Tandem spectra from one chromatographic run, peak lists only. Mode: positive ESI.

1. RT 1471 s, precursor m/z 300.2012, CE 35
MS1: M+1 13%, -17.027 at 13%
strong (>30%): 283.136
medium (5-30%): 284.214

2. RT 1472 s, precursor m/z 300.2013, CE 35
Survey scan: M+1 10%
strong (>30%): 283.136
medium (5-30%): 284.163

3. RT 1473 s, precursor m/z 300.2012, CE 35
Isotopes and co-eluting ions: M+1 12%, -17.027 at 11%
strong (>30%): 283.208
medium (5-30%): 284.191

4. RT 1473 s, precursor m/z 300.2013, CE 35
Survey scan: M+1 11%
strong (>30%): 283.186
medium (5-30%): 284.311

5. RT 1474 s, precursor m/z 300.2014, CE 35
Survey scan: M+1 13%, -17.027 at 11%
strong (>30%): 283.154
medium (5-30%): 284.143

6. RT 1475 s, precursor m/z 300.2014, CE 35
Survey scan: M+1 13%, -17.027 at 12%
strong (>30%): 283.155
medium (5-30%): 284.286

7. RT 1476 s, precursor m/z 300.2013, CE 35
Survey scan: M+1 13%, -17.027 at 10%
strong (>30%): 283.146
medium (5-30%): 284.151

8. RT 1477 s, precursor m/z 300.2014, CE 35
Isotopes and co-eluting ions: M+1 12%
strong (>30%): 283.136
medium (5-30%): 284.287

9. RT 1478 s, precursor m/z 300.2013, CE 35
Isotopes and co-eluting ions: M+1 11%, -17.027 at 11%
strong (>30%): 283.165
weak (<5%): 284.199

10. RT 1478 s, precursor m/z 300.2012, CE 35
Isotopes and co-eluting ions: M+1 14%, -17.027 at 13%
strong (>30%): 283.170
medium (5-30%): 284.197

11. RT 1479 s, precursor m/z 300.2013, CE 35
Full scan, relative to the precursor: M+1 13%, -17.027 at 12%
strong (>30%): 283.140
medium (5-30%): 284.287

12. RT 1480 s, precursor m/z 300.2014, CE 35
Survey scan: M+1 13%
strong (>30%): 283.196
weak (<5%): 284.256

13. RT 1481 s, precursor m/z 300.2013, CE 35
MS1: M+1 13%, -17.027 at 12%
strong (>30%): 283.102
medium (5-30%): 284.190

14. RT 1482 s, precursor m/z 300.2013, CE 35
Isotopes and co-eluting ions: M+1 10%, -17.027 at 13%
strong (>30%): 283.171
medium (5-30%): 284.280

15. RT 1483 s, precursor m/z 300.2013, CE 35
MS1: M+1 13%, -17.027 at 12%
strong (>30%): 283.117
medium (5-30%): 284.171

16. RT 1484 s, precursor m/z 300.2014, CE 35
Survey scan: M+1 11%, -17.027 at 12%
strong (>30%): 283.137
medium (5-30%): 284.314

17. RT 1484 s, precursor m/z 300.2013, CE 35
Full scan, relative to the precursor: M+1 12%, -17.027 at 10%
strong (>30%): 283.174
medium (5-30%): 284.277

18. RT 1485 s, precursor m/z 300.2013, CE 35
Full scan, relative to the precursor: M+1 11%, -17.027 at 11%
strong (>30%): 283.172
medium (5-30%): 284.277

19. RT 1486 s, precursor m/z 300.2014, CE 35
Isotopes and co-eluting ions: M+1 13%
strong (>30%): 283.151
weak (<5%): 284.258

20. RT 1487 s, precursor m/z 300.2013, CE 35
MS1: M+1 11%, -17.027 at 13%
strong (>30%): 283.163
medium (5-30%): 284.271

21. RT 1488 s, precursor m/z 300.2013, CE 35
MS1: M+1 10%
strong (>30%): 283.165
medium (5-30%): 284.193

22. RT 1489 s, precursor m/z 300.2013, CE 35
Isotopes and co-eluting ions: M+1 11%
strong (>30%): 283.108
medium (5-30%): 284.146

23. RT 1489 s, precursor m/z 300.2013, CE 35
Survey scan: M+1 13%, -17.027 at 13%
strong (>30%): 283.181
medium (5-30%): 284.225

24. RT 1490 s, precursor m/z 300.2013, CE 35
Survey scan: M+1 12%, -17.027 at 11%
strong (>30%): 283.110
medium (5-30%): 284.126

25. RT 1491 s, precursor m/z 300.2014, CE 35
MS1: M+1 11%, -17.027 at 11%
strong (>30%): 283.113
medium (5-30%): 284.205

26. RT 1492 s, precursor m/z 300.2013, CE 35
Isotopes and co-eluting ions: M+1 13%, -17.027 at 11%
strong (>30%): 283.123
medium (5-30%): 284.216

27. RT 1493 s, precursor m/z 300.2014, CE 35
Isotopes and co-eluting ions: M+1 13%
strong (>30%): 283.129
medium (5-30%): 284.261

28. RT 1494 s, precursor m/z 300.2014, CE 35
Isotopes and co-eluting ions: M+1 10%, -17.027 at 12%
strong (>30%): 283.146
medium (5-30%): 284.258

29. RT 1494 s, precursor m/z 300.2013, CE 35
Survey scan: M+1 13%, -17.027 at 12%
strong (>30%): 283.189
medium (5-30%): 284.183

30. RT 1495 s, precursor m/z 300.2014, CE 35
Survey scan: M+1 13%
strong (>30%): 283.113
medium (5-30%): 284.186

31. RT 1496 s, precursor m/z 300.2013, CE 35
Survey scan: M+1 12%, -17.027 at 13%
strong (>30%): 283.167
medium (5-30%): 284.284

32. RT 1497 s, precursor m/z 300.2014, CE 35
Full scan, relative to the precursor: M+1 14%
strong (>30%): 283.114
medium (5-30%): 284.117

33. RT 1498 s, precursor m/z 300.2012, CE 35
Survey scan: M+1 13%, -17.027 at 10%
strong (>30%): 283.139
medium (5-30%): 284.265

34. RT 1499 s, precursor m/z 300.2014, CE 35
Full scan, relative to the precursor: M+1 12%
strong (>30%): 283.177
weak (<5%): 284.180

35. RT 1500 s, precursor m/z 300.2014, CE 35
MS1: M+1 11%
strong (>30%): 283.161
medium (5-30%): 284.295

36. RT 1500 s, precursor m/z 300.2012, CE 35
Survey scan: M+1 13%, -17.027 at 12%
strong (>30%): 283.178
medium (5-30%): 284.209

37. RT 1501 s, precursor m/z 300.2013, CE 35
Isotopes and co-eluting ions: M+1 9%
strong (>30%): 283.177
medium (5-30%): 284.172

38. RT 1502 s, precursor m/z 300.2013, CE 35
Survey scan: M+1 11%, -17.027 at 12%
strong (>30%): 283.188
medium (5-30%): 284.255

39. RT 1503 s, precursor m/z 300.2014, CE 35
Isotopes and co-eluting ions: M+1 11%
strong (>30%): 283.146
medium (5-30%): 284.171

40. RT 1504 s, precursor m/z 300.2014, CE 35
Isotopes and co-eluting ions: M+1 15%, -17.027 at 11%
strong (>30%): 283.095
medium (5-30%): 284.215

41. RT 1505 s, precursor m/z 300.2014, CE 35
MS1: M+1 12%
strong (>30%): 283.140
medium (5-30%): 284.155

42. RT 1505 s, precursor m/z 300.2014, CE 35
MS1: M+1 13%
strong (>30%): 283.157
medium (5-30%): 284.228

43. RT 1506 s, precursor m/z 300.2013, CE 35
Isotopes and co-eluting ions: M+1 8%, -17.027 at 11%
strong (>30%): 283.146
weak (<5%): 284.181

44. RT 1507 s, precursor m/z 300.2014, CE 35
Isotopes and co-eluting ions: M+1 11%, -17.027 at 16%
strong (>30%): 283.197
medium (5-30%): 284.282

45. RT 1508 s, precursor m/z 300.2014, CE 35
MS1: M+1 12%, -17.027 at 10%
strong (>30%): 283.178
medium (5-30%): 284.293

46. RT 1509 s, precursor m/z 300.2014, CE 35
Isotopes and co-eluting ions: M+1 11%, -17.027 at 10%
strong (>30%): 283.164
medium (5-30%): 284.221

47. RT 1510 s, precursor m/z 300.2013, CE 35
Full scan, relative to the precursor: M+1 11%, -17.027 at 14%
strong (>30%): 283.126
medium (5-30%): 284.127

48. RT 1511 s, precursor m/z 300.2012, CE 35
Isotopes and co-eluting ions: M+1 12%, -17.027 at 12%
strong (>30%): 283.141
medium (5-30%): 284.266

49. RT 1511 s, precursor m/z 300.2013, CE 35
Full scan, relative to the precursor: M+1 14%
strong (>30%): 283.162
medium (5-30%): 284.291

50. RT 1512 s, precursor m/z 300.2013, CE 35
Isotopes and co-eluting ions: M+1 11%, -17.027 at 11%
strong (>30%): 283.109
medium (5-30%): 284.208

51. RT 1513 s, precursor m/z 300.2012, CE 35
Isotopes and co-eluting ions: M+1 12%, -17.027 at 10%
strong (>30%): 283.126
weak (<5%): 284.282

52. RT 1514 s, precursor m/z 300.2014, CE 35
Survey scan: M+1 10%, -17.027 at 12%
strong (>30%): 283.138
medium (5-30%): 284.099

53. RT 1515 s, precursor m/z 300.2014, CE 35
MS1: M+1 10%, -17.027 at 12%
strong (>30%): 283.097
medium (5-30%): 284.173

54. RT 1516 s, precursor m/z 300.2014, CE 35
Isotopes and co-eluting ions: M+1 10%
strong (>30%): 283.120
medium (5-30%): 284.262

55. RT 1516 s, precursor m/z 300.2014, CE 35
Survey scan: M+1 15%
strong (>30%): 283.148
medium (5-30%): 284.163

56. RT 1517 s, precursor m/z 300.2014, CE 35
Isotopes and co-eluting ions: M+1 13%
strong (>30%): 283.169
medium (5-30%): 284.133

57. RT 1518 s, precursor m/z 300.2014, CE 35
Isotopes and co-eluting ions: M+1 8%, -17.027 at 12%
strong (>30%): 283.190
medium (5-30%): 284.186

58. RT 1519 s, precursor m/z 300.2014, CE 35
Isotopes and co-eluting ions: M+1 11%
strong (>30%): 283.122
medium (5-30%): 284.184

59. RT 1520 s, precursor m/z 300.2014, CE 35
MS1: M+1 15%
strong (>30%): 283.156
medium (5-30%): 284.290

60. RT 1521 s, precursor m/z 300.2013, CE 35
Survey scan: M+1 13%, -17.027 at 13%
strong (>30%): 283.152
medium (5-30%): 284.257

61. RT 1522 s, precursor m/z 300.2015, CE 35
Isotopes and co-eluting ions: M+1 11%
strong (>30%): 283.126
medium (5-30%): 284.149

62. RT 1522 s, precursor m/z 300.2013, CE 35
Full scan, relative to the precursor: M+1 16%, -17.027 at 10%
strong (>30%): 283.150
medium (5-30%): 284.200

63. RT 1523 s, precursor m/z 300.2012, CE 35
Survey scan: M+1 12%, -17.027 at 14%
strong (>30%): 283.116
medium (5-30%): 284.200

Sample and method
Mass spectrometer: LTQ-FT (Thermo Fisher Scientific)
Run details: blank or medium control
Data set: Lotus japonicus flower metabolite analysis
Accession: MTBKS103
